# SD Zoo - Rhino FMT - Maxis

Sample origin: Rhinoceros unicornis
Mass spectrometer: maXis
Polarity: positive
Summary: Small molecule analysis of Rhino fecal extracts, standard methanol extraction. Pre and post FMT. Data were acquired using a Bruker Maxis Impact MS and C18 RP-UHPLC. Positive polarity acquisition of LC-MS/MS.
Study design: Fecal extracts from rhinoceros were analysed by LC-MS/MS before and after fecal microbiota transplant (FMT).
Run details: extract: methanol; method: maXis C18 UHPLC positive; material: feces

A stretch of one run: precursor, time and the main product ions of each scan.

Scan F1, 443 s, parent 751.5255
mz,intensity
193.0868,4
311.1528,3
751.5248,100

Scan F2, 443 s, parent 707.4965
mz,intensity
181.0874,4
223.0945,4
255.1196,2
295.1548,2
339.1378,3
707.4955,100

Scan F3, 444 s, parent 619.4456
mz,intensity
269.9375,4
274.9373,4
289.9488,5
291.9421,5
292.9256,4
309.9520,4
329.9629,4
331.9570,8
333.9546,4
351.9640,5
373.9716,4
393.9741,23
395.9716,4
413.9807,15
415.9781,13
455.9948,12
475.9991,25
477.9921,30
540.0120,96
541.0178,5
558.0239,34
619.4427,100

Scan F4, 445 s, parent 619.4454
mz,intensity
125.9960,5
269.9404,4
289.9404,6
290.9306,7
329.9606,5
331.9583,15
333.9581,4
351.9650,6
373.9716,6
393.9753,22
395.9712,5
413.9837,10
415.9764,15
455.9953,22
457.9859,5
475.9978,22
477.9955,29
478.9949,6
540.0114,93
541.0142,8
558.0221,32
619.4442,100

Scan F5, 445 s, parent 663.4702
mz,intensity
123.0448,6
197.0805,4
207.1066,4
267.1330,5
295.1575,4
317.2119,5
663.4719,100

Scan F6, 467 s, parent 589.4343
mz,intensity
123.0438,15
137.0561,5
181.0850,6
195.1009,7
197.0800,7
237.1081,4
251.0924,4
251.1343,3
253.1034,4
293.1393,4
311.1501,7
329.1590,5
341.1613,5
589.4349,100

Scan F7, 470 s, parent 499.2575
mz,intensity
123.0417,100
123.0832,45
133.0892,26
137.0607,81
138.0696,32
163.0741,28
179.0719,31
179.1118,26
181.0861,45
191.0204,22
195.1017,80
207.1004,25
211.0955,23
237.1151,76
249.1170,24
251.0941,26
295.1553,87
309.1685,53
311.1545,31
325.1609,35
369.1931,31
497.2892,32

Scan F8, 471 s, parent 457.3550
mz,intensity
121.0642,5
123.0442,6
137.0587,14
165.0570,6
177.0911,3
183.0643,7
195.1003,4
197.0797,3
209.0827,4
251.1236,3
255.1238,5
267.1217,3
295.1524,5
325.1648,4
457.3542,100

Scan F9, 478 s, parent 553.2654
mz,intensity
82.9470,5
123.0431,11
137.0581,12
151.0788,6
175.0374,7
181.0860,14
195.1019,6
209.0806,9
221.0849,6
237.1116,20
249.1194,6
281.1360,6
295.1510,6
309.1353,8
337.1725,5
351.1790,6
550.6320,11
551.2787,17
551.3687,6
551.6479,8
553.2604,100

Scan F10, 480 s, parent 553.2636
mz,intensity
123.0434,10
124.0461,5
137.0601,8
181.0890,7
193.0847,8
195.1064,5
197.0786,8
206.8833,5
209.0805,17
237.1134,12
249.1065,6
251.1279,8
309.1775,5
313.1644,5
335.1848,8
351.1801,5
419.1859,7
425.2246,7
550.6323,11
551.2733,13
551.6246,10
553.2634,100

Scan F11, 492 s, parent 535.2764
mz,intensity
121.0626,4
123.0469,10
179.0728,4
181.0863,8
191.0307,4
193.0877,5
195.1031,10
209.0805,5
211.0979,5
237.1126,7
309.1313,8
461.2129,4
463.2979,4
533.3411,4
535.2746,100

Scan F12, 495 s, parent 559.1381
mz,intensity
123.0434,6
123.0842,5
137.0589,5
181.0869,7
184.8885,4
195.1018,12
197.0780,9
211.0947,4
226.0633,4
235.1335,9
237.1148,6
255.1209,6
271.1174,4
281.1382,4
283.1180,6
295.1048,4
295.1538,13
311.1504,4
329.1609,3
371.1708,4
557.3019,5
559.1362,100

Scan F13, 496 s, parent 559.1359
mz,intensity
123.0431,5
137.0603,5
139.0782,2
179.1105,3
181.0872,6
193.0876,2
195.1008,3
197.0815,5
223.0617,2
223.0969,3
235.1292,3
237.1114,2
238.1168,3
251.1268,4
255.1265,2
295.1589,4
309.1669,3
311.1520,5
499.2625,2
557.2714,3
557.3109,3
559.1368,100

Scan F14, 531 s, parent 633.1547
mz,intensity
123.0437,6
177.0913,2
181.0827,4
195.1020,4
197.0795,5
211.0897,2
223.0676,2
223.0981,3
226.9548,3
237.1098,3
253.1078,3
255.1203,4
265.1108,3
295.1559,3
301.0583,3
311.1492,3
329.1626,5
356.0685,3
357.0687,5
385.1814,4
501.2660,2
633.1553,100

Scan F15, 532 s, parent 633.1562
mz,intensity
123.0433,7
137.0594,9
181.0882,4
193.0862,4
195.1022,8
197.0830,3
209.0815,3
223.0960,4
237.1116,5
251.1274,3
253.1431,5
267.1265,4
269.1390,3
295.1554,6
311.1511,5
325.1631,3
329.1624,4
339.1402,4
355.0727,4
381.1887,3
631.3116,5
633.1549,100

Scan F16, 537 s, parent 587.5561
mz,intensity
123.0424,10
181.0856,10
191.0323,3
193.0868,4
209.0798,4
221.0847,3
221.1198,3
237.1127,7
239.0902,3
253.1039,3
255.1243,5
267.1203,4
284.1340,3
293.1385,3
295.1573,3
309.1691,4
311.1455,9
329.1574,3
341.1593,5
399.1981,4
531.3746,3
587.5535,100

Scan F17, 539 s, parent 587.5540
mz,intensity
123.0438,9
137.0603,6
163.0735,3
181.0869,11
184.8969,3
197.0809,11
209.0834,3
223.0934,4
252.8855,3
253.1110,4
279.1266,4
283.1332,3
295.1540,7
313.1633,3
323.1444,3
329.1480,3
341.1588,4
425.2235,3
426.2231,3
558.0189,3
585.2919,4
587.5566,100

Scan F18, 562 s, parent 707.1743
mz,intensity
123.0428,7
137.0589,10
181.0862,9
193.0867,4
197.0818,9
209.0813,7
211.0972,4
237.1106,9
251.1294,5
253.1439,4
255.1251,8
271.1145,4
295.1525,6
311.1483,6
323.1474,8
329.1659,4
351.1697,4
365.1997,3
369.1937,6
381.1861,4
705.3830,8
707.1722,100

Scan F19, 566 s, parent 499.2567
mz,intensity
121.0632,26
123.0433,100
137.0594,30
165.0532,18
177.0901,19
179.0699,40
181.0869,57
193.0868,35
195.1003,47
197.0814,17
209.0835,18
211.0939,20
235.1331,35
237.1124,75
251.1273,35
253.1440,25
255.1229,42
267.1255,19
295.1555,24
309.1723,19
369.1929,25
497.2813,24

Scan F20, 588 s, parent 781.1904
mz,intensity
123.0438,5
137.0599,4
165.0518,4
195.1032,4
197.0814,3
209.0811,7
223.0965,6
237.1129,4
253.1066,5
255.1226,4
293.1395,3
295.1590,4
311.1522,4
329.1651,4
355.0741,3
356.0769,3
365.1985,4
381.1965,3
423.2137,4
439.2340,3
443.2177,3
781.1935,100

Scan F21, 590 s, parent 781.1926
mz,intensity
123.0403,17
137.0578,15
181.0855,18
193.0851,9
195.0998,14
197.0817,26
216.9221,13
237.1093,24
251.1314,12
253.1055,11
255.1215,11
295.1561,10
363.1785,9
367.1746,10
367.2147,9
369.1904,13
423.2110,9
439.2339,11
443.2310,10
467.2707,9
779.4121,9
781.1992,100

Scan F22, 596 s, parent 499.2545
mz,intensity
123.0438,66
137.0588,33
177.0916,30
179.0709,22
179.1062,17
181.0858,34
183.0657,20
184.8929,18
193.0860,29
195.1016,52
197.0806,31
209.0819,23
211.0977,19
223.0954,36
235.1320,20
237.1124,100
251.1292,24
255.1212,23
295.1539,36
311.1470,18
369.1916,25
497.2779,25

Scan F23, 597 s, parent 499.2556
mz,intensity
121.0641,25
123.0429,100
137.0592,28
177.0897,22
179.0691,38
181.0862,54
193.0867,48
195.1010,46
221.1162,21
235.0980,21
235.1314,29
237.1126,85
251.1293,24
255.1220,21
267.1235,20
269.1355,22
293.1733,21
295.1530,51
309.1689,44
369.1961,21
497.2769,31
499.2576,21

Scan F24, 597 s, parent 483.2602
mz,intensity
121.0629,20
123.0431,60
137.0593,21
163.0750,21
179.0707,32
181.0840,43
193.0859,27
195.1019,35
209.0817,34
223.0958,21
235.1324,30
237.1124,100
251.1287,24
267.1218,15
279.1217,15
293.1387,25
295.1562,56
351.1788,24
353.1991,25
481.2444,21
481.2813,26
483.2630,25

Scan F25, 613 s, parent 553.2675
mz,intensity
123.0430,43
177.0919,13
179.0671,16
181.0840,37
193.0857,18
195.1016,14
197.0774,14
209.0813,15
235.1341,17
237.1117,51
251.1278,31
267.1267,14
295.1557,28
307.1553,24
309.1671,12
311.1501,12
325.1656,13
550.6341,100
551.2867,16
551.3606,16
551.6354,54
553.2697,15

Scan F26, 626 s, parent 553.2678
mz,intensity
123.0440,30
137.0593,25
165.0548,13
179.0699,21
181.0858,25
193.0851,15
195.1014,27
197.0810,17
209.0831,28
223.0963,13
235.1320,12
237.1121,32
251.1310,15
267.1204,13
283.1184,13
295.1566,28
309.1379,13
351.1809,14
365.1949,12
550.6346,100
551.3460,14
551.6404,41

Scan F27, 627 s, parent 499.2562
mz,intensity
123.0432,57
137.0587,32
158.9661,20
163.0749,19
177.0906,21
179.0704,47
179.1060,18
181.0863,53
193.0869,22
195.1023,44
197.0820,33
209.0809,28
223.0957,39
235.1330,32
237.1121,100
251.1280,41
255.1203,33
295.1562,62
309.1726,22
311.1521,27
369.1942,21
499.2546,17

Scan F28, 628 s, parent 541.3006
mz,intensity
123.0441,67
179.0722,30
179.1059,18
181.0859,58
193.0843,21
195.1015,61
197.0805,20
205.0460,18
209.0801,35
223.0974,40
235.1317,23
237.1127,100
239.1250,17
267.1243,21
293.1388,19
295.1536,41
309.1670,17
311.1478,31
351.1797,21
353.1956,30
539.2858,27
541.2990,47

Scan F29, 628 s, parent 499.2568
mz,intensity
123.0427,100
137.0589,25
158.9658,26
179.0712,44
179.1065,19
181.0853,56
183.0643,21
193.0877,30
195.1013,57
197.0817,29
209.0823,32
226.9533,21
235.1336,25
237.1124,71
251.1273,40
255.1241,22
295.1540,30
311.1501,20
367.1776,22
369.1924,23
497.2731,23
499.2550,26

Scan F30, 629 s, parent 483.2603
mz,intensity
123.0428,83
137.0582,24
165.0528,19
179.0700,34
181.0870,43
193.0857,21
195.1026,42
197.0808,22
209.0816,29
209.1190,20
221.1171,20
223.0961,35
235.1335,39
237.1120,100
251.1276,34
255.1235,17
295.1554,62
309.1715,23
351.1831,26
353.1990,18
481.2586,26
483.2574,26

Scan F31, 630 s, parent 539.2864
mz,intensity
123.0431,96
137.0606,24
179.0708,48
181.0863,82
193.0840,50
195.1024,46
197.0807,39
209.0826,31
221.1207,26
223.0961,39
235.1344,25
237.1119,100
251.1286,35
267.1203,32
277.1443,24
282.2825,40
295.1548,77
351.1800,29
353.1989,30
537.2704,33
537.3038,35
539.2881,29

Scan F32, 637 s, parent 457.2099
mz,intensity
121.0647,27
123.0435,100
137.0585,69
177.0903,24
179.0688,22
179.1067,26
181.0851,76
183.0651,41
193.0858,58
197.0826,44
209.0803,69
211.0958,24
223.0965,20
237.1126,80
251.0925,18
251.1263,20
255.1228,45
267.1244,44
269.1382,34
295.1535,30
325.1633,22
455.2275,25

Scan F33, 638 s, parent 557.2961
mz,intensity
123.0435,100
137.0591,50
158.9663,28
179.0693,33
181.0856,69
193.0894,33
195.1018,53
197.0793,56
209.0794,37
211.0979,33
223.0976,25
235.1321,33
237.1133,92
239.1295,30
251.1281,36
253.1451,30
255.1237,24
295.1548,67
311.1505,29
313.1638,24
353.1955,27
557.2930,39

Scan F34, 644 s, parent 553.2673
mz,intensity
123.0437,59
137.0619,13
179.0707,19
181.0855,21
193.0852,16
195.1018,28
197.0820,13
209.0799,16
221.1172,11
223.0950,15
226.9525,13
235.1331,15
237.1118,30
251.1290,24
267.1254,12
295.1556,31
307.1555,16
311.1525,11
323.1536,11
550.6346,100
551.3571,14
551.6365,52

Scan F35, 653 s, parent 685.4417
mz,intensity
123.0431,5
137.0587,5
193.0874,2
195.0989,3
197.0806,2
209.0802,4
216.9235,2
226.9527,3
237.1130,6
251.1304,2
255.1227,3
267.1226,2
295.1553,3
311.1547,2
323.1516,3
325.1612,2
329.1617,3
341.1634,2
369.1927,3
381.1932,4
385.1834,3
685.4398,100

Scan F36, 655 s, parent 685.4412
mz,intensity
123.0434,4
137.0580,2
179.0699,2
181.0848,3
195.1032,3
197.0804,3
209.0804,2
216.9247,1
223.0977,2
226.9526,2
237.1133,4
255.1231,2
295.1568,2
311.1494,2
323.1531,2
325.1672,2
329.1574,2
369.1883,2
381.1920,2
385.1857,1
683.3436,2
685.4400,100

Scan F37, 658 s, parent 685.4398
mz,intensity
123.0431,2
137.0610,2
181.0861,2
193.0851,1
195.1008,1
197.0814,1
209.0809,1
216.9269,1
223.0957,1
237.1120,2
255.1206,2
293.1376,1
295.1559,2
311.1503,1
323.1494,2
325.1647,1
329.1580,1
341.1610,1
369.1888,1
381.1924,1
385.1867,1
685.4404,100

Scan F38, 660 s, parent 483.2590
mz,intensity
123.0438,67
179.0685,32
181.0849,55
193.0854,22
195.1024,42
197.0786,21
209.0814,35
221.1151,22
223.0950,38
235.1329,27
237.1121,100
251.1286,20
253.1423,27
255.1244,28
279.1216,19
293.1420,25
295.1540,57
351.1815,25
353.1956,23
481.2446,20
481.2777,19
483.2603,42

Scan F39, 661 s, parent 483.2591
mz,intensity
123.0432,72
163.0744,25
177.0898,21
179.0702,43
181.0849,42
193.0855,44
195.0999,56
197.0778,20
209.0790,23
209.1153,23
221.1202,23
223.0950,46
235.1321,34
237.1116,100
251.1261,31
255.1219,21
293.1383,22
295.1552,76
351.1788,25
353.1962,23
481.2423,38
483.2614,32

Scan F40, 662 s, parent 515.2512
mz,intensity
121.0624,14
123.0438,100
137.0591,44
179.0688,36
181.0867,64
183.0635,14
193.0881,26
195.1018,24
197.0793,44
209.0821,23
211.0972,15
223.0968,19
237.1118,52
251.1252,23
253.1077,16
255.1249,32
267.1221,28
295.1516,27
309.1706,17
311.1524,17
325.1668,16
513.2693,19

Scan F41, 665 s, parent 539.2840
mz,intensity
123.0432,83
137.0588,30
179.0683,23
179.1084,31
181.0858,54
193.0876,43
195.1022,78
209.0815,37
223.0993,35
235.0969,23
235.1341,30
237.1144,100
251.1287,50
277.1481,24
282.2847,40
293.1409,27
293.1762,33
295.1544,84
309.1704,27
353.1946,34
409.2194,23
537.2664,43

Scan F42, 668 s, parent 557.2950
mz,intensity
123.0437,100
137.0589,47
158.9650,23
179.0702,27
181.0842,65
193.0874,31
195.0998,64
197.0810,52
209.0789,33
226.9533,39
237.1111,64
251.1289,32
253.1085,35
255.1244,29
293.1376,28
295.1549,71
309.1698,27
311.1490,34
353.1966,22
367.2096,22
555.2888,27
557.3001,39

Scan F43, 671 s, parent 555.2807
mz,intensity
121.0632,31
123.0431,100
137.0582,32
158.9657,42
177.0908,34
179.0689,39
179.1065,26
181.0858,88
193.0856,41
195.1014,81
197.0821,41
211.0971,30
223.0969,30
226.9544,28
235.1326,44
237.1111,98
251.1264,45
267.1216,33
295.1535,86
309.1703,30
311.1453,55
553.2951,45

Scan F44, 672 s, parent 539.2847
mz,intensity
123.0438,30
137.0581,21
179.0705,15
181.0843,38
193.0847,20
195.1026,22
197.0799,19
209.0809,22
223.0954,17
235.1319,18
237.1122,37
251.1255,16
277.1430,14
281.2969,19
282.2818,100
283.2836,25
293.1380,16
295.1546,30
299.3080,28
351.1832,14
537.2705,21
539.2843,18

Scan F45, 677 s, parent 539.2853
mz,intensity
123.0435,18
179.0701,9
181.0843,13
193.0848,9
195.1003,13
209.0813,8
223.0954,9
235.1331,8
237.1115,26
239.0922,6
249.1138,6
251.1280,12
281.2957,17
282.2825,100
283.2853,25
293.1417,9
295.1534,17
299.3107,18
351.1807,6
353.1938,7
537.2751,11
539.2780,7

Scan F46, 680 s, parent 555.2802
mz,intensity
123.0434,76
137.0584,49
158.9655,27
177.0905,31
181.0849,93
195.0994,54
197.0801,27
209.0809,28
216.9248,27
223.0949,30
226.9521,28
235.1348,33
237.1121,100
251.1263,50
253.1089,31
269.1392,29
293.1378,33
295.1549,61
309.1695,40
311.1489,47
553.2936,44
555.2833,38

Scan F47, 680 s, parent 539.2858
mz,intensity
123.0437,35
137.0591,11
158.9647,14
179.0708,14
181.0860,22
193.0858,15
195.1012,22
197.0805,16
223.0961,12
235.1306,17
237.1109,50
251.1270,17
281.2966,26
282.2808,100
283.2833,23
295.1546,26
299.3096,20
309.1711,13
351.1786,12
537.2673,14
537.3008,13
539.2882,18

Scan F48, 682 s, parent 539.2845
mz,intensity
123.0431,63
137.0599,21
179.0695,24
181.0858,41
193.0843,22
195.1003,26
197.0797,25
209.0801,25
223.0966,21
237.1116,66
251.1272,23
267.1224,20
281.3008,18
282.2806,100
283.2805,27
293.1382,27
295.1533,48
299.3080,24
351.1803,28
353.1924,17
537.2672,17
539.2855,25

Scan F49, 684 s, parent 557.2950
mz,intensity
123.0435,100
137.0593,51
158.9668,23
179.0703,25
181.0838,64
193.0843,30
195.1018,65
197.0814,30
209.0802,21
211.0980,33
223.0959,22
235.1319,26
237.1114,77
251.1276,28
253.1437,23
295.1529,71
307.1538,21
309.1671,25
311.1501,31
313.1669,20
555.2802,28
557.2930,39

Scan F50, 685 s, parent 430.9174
mz,intensity
90.9775,54
123.0433,15
137.0576,11
158.9651,100
179.0709,10
181.0853,26
195.0986,21
197.0792,13
209.0819,20
223.0939,8
226.9531,27
235.0938,11
237.1138,12
238.1158,8
283.1152,10
295.1174,19
295.1561,14
375.2109,10
428.2389,11
429.2115,9
429.2497,15
429.3152,19

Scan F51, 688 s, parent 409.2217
mz,intensity
123.0432,32
137.0588,19
177.0929,23
179.0691,52
179.1052,13
181.0846,25
193.0843,24
195.1021,26
209.0812,16
221.1165,17
223.0957,38
237.1116,100
238.1171,16
277.1406,17
279.1558,17
291.1609,18
335.1862,13
349.1605,21
351.1790,39
407.2072,19
407.2436,26
409.2222,65

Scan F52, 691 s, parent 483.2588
mz,intensity
123.0434,50
137.0594,21
177.0893,11
179.0700,31
179.1061,16
181.0856,41
183.0644,12
193.0853,23
195.1003,32
209.0798,23
223.0962,22
235.1307,21
237.1123,100
251.1284,18
253.1433,17
277.1427,15
295.1521,50
351.1818,15
353.1950,22
481.2404,19
481.2799,15
483.2584,35

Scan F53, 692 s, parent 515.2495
mz,intensity
121.0639,27
123.0439,100
137.0590,54
177.0924,22
179.0716,29
181.0857,65
183.0644,23
193.0847,49
195.1010,42
197.0789,53
209.0822,29
211.0967,37
223.0960,27
235.1312,23
237.1119,82
251.1271,48
253.1045,24
255.1206,39
295.1540,32
309.1703,26
311.1434,33
325.1658,33

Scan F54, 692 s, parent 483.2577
mz,intensity
123.0428,71
137.0598,30
177.0907,21
179.0686,46
181.0867,48
193.0856,26
195.0994,51
209.0798,40
221.1162,20
223.0944,24
235.1325,35
237.1116,100
251.1268,25
267.1186,17
293.1340,26
293.1752,19
295.1538,53
351.1833,18
353.1982,19
481.2413,25
481.2842,20
483.2529,30

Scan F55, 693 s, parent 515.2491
mz,intensity
121.0656,23
123.0434,92
137.0592,50
165.0559,30
175.0369,22
179.0692,41
181.0856,55
193.0856,28
195.1005,51
197.0804,43
209.0821,30
211.0956,28
223.0944,23
235.1327,20
237.1114,100
251.1279,27
253.1064,21
255.1226,37
267.1207,30
311.1495,32
325.1674,33
513.2720,20

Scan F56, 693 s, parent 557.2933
mz,intensity
123.0429,100
137.0577,60
158.9647,44
179.0683,27
181.0855,91
195.1002,70
197.0809,61
209.0802,39
216.9250,28
226.9532,24
235.1323,33
237.1115,90
251.1272,52
253.1074,35
253.1461,29
255.1249,61
295.1551,67
311.1480,54
367.2044,25
369.1890,28
555.2766,36
557.2916,33

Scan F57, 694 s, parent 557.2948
mz,intensity
123.0435,100
137.0586,36
158.9666,45
177.0896,30
179.0697,31
181.0851,60
193.0881,39
195.1008,63
197.0803,50
209.0806,44
226.9537,32
235.1346,31
237.1114,76
251.1285,29
295.1537,80
309.1664,28
311.1483,36
351.1761,27
427.2330,24
555.2732,29
555.3154,25
557.2934,32

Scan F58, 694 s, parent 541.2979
mz,intensity
123.0436,100
132.9892,16
137.0585,30
179.0689,29
179.1045,26
181.0849,65
193.0849,20
195.1015,43
197.0798,22
209.0797,33
223.0979,20
235.1343,28
237.1117,82
251.1273,31
293.1358,22
293.1721,18
295.1524,63
351.1785,22
353.1935,27
409.2198,18
539.2806,30
541.3048,25

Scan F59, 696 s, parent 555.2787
mz,intensity
123.0433,81
137.0585,30
158.9651,26
179.0701,34
181.0854,80
193.0854,37
195.1003,61
197.0804,39
209.0789,27
211.0950,24
223.0951,34
235.1319,29
237.1116,100
251.1281,41
253.1071,24
267.1208,35
295.1519,45
307.1521,28
309.1684,36
311.1494,37
553.3008,25
555.2811,40

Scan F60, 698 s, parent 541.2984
mz,intensity
123.0430,93
137.0597,29
179.0695,45
179.1060,26
181.0859,61
193.0856,56
195.1007,85
197.0812,31
209.0803,43
221.1158,25
223.0945,40
237.1105,100
255.1206,28
267.1230,42
293.1360,26
295.1533,61
309.1703,30
335.1842,33
351.1809,32
353.1947,44
539.2838,35
541.2961,43

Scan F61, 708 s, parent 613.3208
mz,intensity
123.0426,100
137.0599,47
158.9672,36
179.0697,25
181.0846,42
193.0843,30
195.0993,40
197.0804,45
205.0485,24
209.0819,42
223.0968,28
237.1115,67
251.1268,25
295.1524,62
307.1514,35
309.1340,32
309.1709,26
311.1484,59
329.1607,40
353.1928,28
611.3032,24
613.3156,43

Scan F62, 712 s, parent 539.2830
mz,intensity
123.0434,49
137.0582,20
179.0687,40
181.0859,46
193.0859,28
195.1012,50
209.0802,29
223.0959,44
235.1335,34
237.1109,100
251.1244,28
267.1233,21
279.1233,23
282.2804,23
293.1396,27
295.1539,66
307.1551,21
351.1804,39
353.1953,26
409.2228,22
537.2902,20
539.2823,29

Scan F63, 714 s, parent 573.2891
mz,intensity
123.0416,100
137.0598,56
158.9653,21
181.0843,56
183.0629,19
193.0859,37
195.1000,56
197.0813,46
209.0795,26
211.0959,22
223.0949,30
235.1313,25
237.1115,49
251.0899,20
251.1276,33
255.1221,38
281.1379,20
295.1535,33
309.1692,23
311.1479,33
329.1590,45
571.3105,31

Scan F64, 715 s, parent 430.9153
mz,intensity
90.9777,66
123.0422,21
132.9880,6
137.0575,9
155.0704,6
158.9653,100
179.0679,8
181.0860,16
209.0794,27
226.9523,42
237.1096,7
253.1058,6
255.1226,7
295.1155,10
295.1559,13
297.1011,7
297.1336,9
365.1522,6
375.2167,11
428.2318,6
429.2748,10
429.3052,11

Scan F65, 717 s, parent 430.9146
mz,intensity
90.9779,75
123.0424,27
125.0218,9
132.9901,12
137.0574,9
158.9651,100
165.0528,8
177.0918,8
179.0685,8
179.1057,8
181.0846,14
191.0665,7
193.0854,9
195.0991,13
209.0818,15
210.0814,8
226.9501,42
237.1108,21
255.1201,10
295.1205,8
345.2764,8
429.3087,10

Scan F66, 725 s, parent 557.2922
mz,intensity
123.0434,87
137.0583,39
158.9658,66
179.1050,33
181.0851,89
193.0843,34
195.1001,90
197.0782,44
209.0793,43
216.9254,45
223.0977,33
226.9537,56
235.1328,35
237.1098,95
239.1282,48
251.1270,37
255.1217,40
295.1520,100
311.1462,43
555.2734,49
555.3072,43
557.2939,39
